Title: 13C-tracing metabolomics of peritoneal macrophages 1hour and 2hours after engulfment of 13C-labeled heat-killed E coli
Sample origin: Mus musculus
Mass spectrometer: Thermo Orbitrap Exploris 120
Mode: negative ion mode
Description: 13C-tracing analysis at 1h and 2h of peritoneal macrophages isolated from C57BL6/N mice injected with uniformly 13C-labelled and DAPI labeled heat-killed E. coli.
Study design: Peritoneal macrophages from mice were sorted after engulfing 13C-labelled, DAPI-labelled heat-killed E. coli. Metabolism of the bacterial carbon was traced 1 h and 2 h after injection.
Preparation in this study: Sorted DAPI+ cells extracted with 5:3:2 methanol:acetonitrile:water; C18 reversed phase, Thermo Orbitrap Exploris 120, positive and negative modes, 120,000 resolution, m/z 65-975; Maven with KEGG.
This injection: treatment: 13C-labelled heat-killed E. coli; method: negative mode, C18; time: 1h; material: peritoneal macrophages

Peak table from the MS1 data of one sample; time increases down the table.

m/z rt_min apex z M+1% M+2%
282.787 3.77 8.2e4 - - -
182.937 3.77 7.7e4 - - -
282.782 3.77 6.6e4 - - -
460.884 3.77 6.2e4 - - -
342.798 3.78 5.1e5 1 16 -
575.104 3.78 2.5e5 1 34 44
416.814 3.78 2.2e5 1 36 -
240.077 3.78 2.2e5 - - -
552.771 3.78 2.0e5 1 35 59
573.103 3.78 2.0e5 - - -
88.988 3.78 2.0e5 - - -
134.898 3.78 1.9e5 - - -
390.829 3.78 1.9e5 1 29 -
179.944 3.78 1.8e5 - - -
177.860 3.78 1.6e5 - - -
277.785 3.78 1.5e5 - - -
574.104 3.78 1.4e5 - - -
174.861 3.78 1.4e5 - - -
179.860 3.78 1.2e5 - - -
182.862 3.78 1.1e5 - - -
550.775 3.78 1.1e5 - - -
522.238 3.78 1.0e5 2 51 -
279.786 3.78 8.5e4 - - -
241.217 3.78 7.0e4 - - -
388.158 3.78 6.7e4 - - -
387.912 3.78 6.7e4 - - -
179.857 3.78 6.4e4 - - -
376.800 3.78 6.3e4 - - -
136.895 3.78 6.3e4 - - -
208.984 3.78 6.3e4 - - -
458.824 3.78 5.9e4 - - -
460.820 3.78 5.8e4 - - -
236.916 3.78 6.4e5 - - -
318.885 3.78 5.1e5 1 19 90
176.949 3.78 4.7e5 - - -
392.824 3.78 4.7e5 1 34 48
436.821 3.78 3.9e5 1 26 -
315.254 3.78 3.8e5 - - -
258.918 3.78 3.5e5 - - -
356.848 3.78 3.3e5 1 20 70
378.852 3.78 3.1e5 1 29 80
240.908 3.78 2.8e5 - - -
180.860 3.78 2.6e5 - - -
292.900 3.78 2.3e5 - - -
256.922 3.78 1.8e5 - - -
316.890 3.78 1.8e5 1 24 -
376.856 3.78 1.6e5 1 25 -
532.764 3.78 1.5e5 1 31 75
472.798 3.78 1.5e5 - - -
569.105 3.78 1.5e5 1 38 68
260.914 3.78 1.2e5 - - -
164.889 3.78 1.2e5 - - -
298.878 3.78 1.1e5 - - -
239.911 3.78 1.0e5 - - -
294.896 3.78 1.0e5 - - -
518.791 3.78 8.9e4 - - -
176.859 3.78 8.5e4 - - -
516.794 3.78 8.4e4 - - -
242.903 3.78 7.8e4 - - -
318.858 3.78 7.1e4 - - -
166.891 3.78 7.0e4 - - -
271.228 3.78 6.7e4 - - -
352.866 3.78 6.1e4 - - -
274.888 3.78 6.1e4 - - -
134.896 3.79 4.6e5 - - -
156.895 3.79 3.9e5 - - -
161.894 3.79 2.6e5 - - -
171.139 3.79 2.2e5 - - -
134.899 3.79 1.2e5 - - -
162.889 3.79 9.5e4 - - -
311.856 3.79 6.4e4 - - -
171.911 3.79 6.4e4 - - -
470.802 3.79 5.7e4 - - -
339.796 3.79 6.4e5 - - -
158.893 3.79 2.4e5 - - -
239.871 3.79 2.3e5 - - -
255.822 3.79 1.2e5 - - -
309.856 3.79 1.1e5 - - -
254.927 3.79 1.0e5 - - -
201.802 3.79 9.5e4 - - -
136.888 3.79 8.7e4 - - -
308.855 3.79 6.5e4 - - -
160.893 3.80 4.6e5 - - -
159.894 3.80 4.2e5 - - -
238.870 3.80 4.0e5 - - -
199.805 3.80 3.9e5 - - -
290.903 3.80 3.2e5 - - -
312.856 3.80 1.7e5 - - -
257.819 3.80 1.5e5 - - -
310.855 3.80 1.2e5 - - -
228.991 3.80 1.1e5 - - -
237.916 3.80 1.1e5 - - -
269.212 3.80 8.0e4 - - -
212.926 3.80 7.8e4 - - -
354.852 3.80 3.9e5 1 27 -
306.857 3.80 1.1e5 - - -
213.880 3.80 1.0e5 - - -
185.155 3.80 1.0e5 - - -
314.858 3.80 6.2e4 - - -
274.880 3.81 2.1e5 - - -
227.202 3.81 9.5e4 - - -
199.851 3.81 7.6e4 - - -
426.022 3.81 6.6e4 - - -
484.893 3.81 6.1e4 - - -
274.353 3.81 5.8e4 - - -
143.916 3.82 2.1e5 - - -
150.890 3.82 1.9e5 - - -
136.899 3.82 1.2e5 - - -
177.903 3.82 8.3e4 - - -
464.882 3.82 7.4e4 - - -
400.763 3.82 6.7e4 - - -
76.970 3.82 6.5e4 - - -
118.900 3.82 5.6e4 - - -
352.856 3.82 2.0e5 - - -
372.862 3.82 7.7e4 1 41 -
96.970 3.82 6.3e5 - - -
632.173 3.82 4.4e5 1 35 -
94.981 3.82 4.3e5 - - -
199.170 3.82 1.2e5 - - -
466.883 3.82 1.0e5 - - -
213.186 3.82 5.9e4 - - -
482.893 3.82 5.7e4 - - -
78.959 3.83 1.6e5 - - -
214.859 3.83 1.6e5 - - -
292.837 3.83 1.1e5 - - -
674.184 3.83 1.1e5 1 43 -
176.895 3.83 9.4e4 - - -
218.852 3.83 8.0e4 - - -
152.887 3.83 7.7e4 - - -
134.896 3.83 4.1e5 - - -
217.854 3.83 3.5e5 1 10 -
196.895 3.83 1.9e5 - - -
191.020 3.83 9.1e4 - - -
650.139 3.83 6.3e4 - - -
132.923 3.84 1.2e5 - - -
154.928 3.84 6.0e4 - - -
316.779 3.84 8.9e4 - - -
176.936 3.86 1.5e5 - - -
167.837 3.86 5.8e4 - - -
161.100 3.86 2.3e5 - - -
463.883 3.87 6.7e4 - - -
158.893 3.87 1.7e5 - - -
256.902 3.87 1.5e5 - - -
132.923 3.87 9.9e4 - - -
162.893 3.88 4.5e5 - - -
196.869 3.88 7.1e4 - - -
126.965 3.89 4.9e5 - - -
256.846 3.90 2.7e5 - - -
257.846 3.90 6.2e4 - - -
98.972 3.91 3.1e5 - - -
162.893 3.91 4.9e5 - - -
339.003 3.94 1.9e5 1 19 11
273.883 3.94 1.4e5 - - -
261.026 3.94 6.2e4 - - -
74.962 3.95 7.1e4 - - -
118.970 3.95 8.3e4 - - -
158.893 3.95 2.0e5 - - -
222.937 3.95 8.8e4 - - -
119.947 3.95 7.7e4 - - -
181.009 3.95 7.5e4 - - -
304.940 3.95 5.7e4 - - -
84.991 3.97 1.2e5 - - -
196.910 3.97 7.6e4 - - -
196.904 3.97 5.9e4 - - -
192.911 3.98 2.8e5 - - -
99.006 3.98 2.2e5 - - -
102.957 3.98 1.2e5 - - -
126.965 3.99 4.5e5 - - -
89.024 3.99 1.3e5 - - -
117.929 4.00 6.1e5 - - -
246.981 4.01 8.8e4 - - -
83.025 4.01 1.4e5 - - -
220.914 4.02 7.7e4 - - -
80.917 4.02 3.9e5 - - -
161.894 4.02 2.5e5 - - -
162.893 4.03 6.1e5 - - -
112.986 4.03 4.3e5 - - -
126.965 4.03 4.4e5 - - -
160.893 4.04 4.0e5 - - -
162.893 4.05 5.9e5 - - -
161.894 4.05 2.4e5 - - -
98.972 4.05 9.2e4 - - -
112.986 4.07 4.3e5 - - -
195.906 4.07 5.5e5 - - -
135.895 4.07 2.7e5 - - -
161.894 4.07 2.5e5 - - -
126.965 4.08 4.4e5 - - -
80.917 4.09 4.0e5 - - -
160.893 4.10 4.4e5 - - -
101.024 4.11 1.3e5 - - -
89.024 4.11 1.1e5 - - -
159.894 4.11 4.2e5 - - -
83.025 4.11 2.2e5 1 4 -
238.870 4.12 3.4e5 - - -
78.919 4.12 4.0e5 - - -
80.917 4.13 3.9e5 - - -
93.021 4.13 1.2e5 - - -
141.017 4.14 6.2e5 - - -
117.929 4.14 5.0e5 - - -
161.894 4.14 2.8e5 - - -
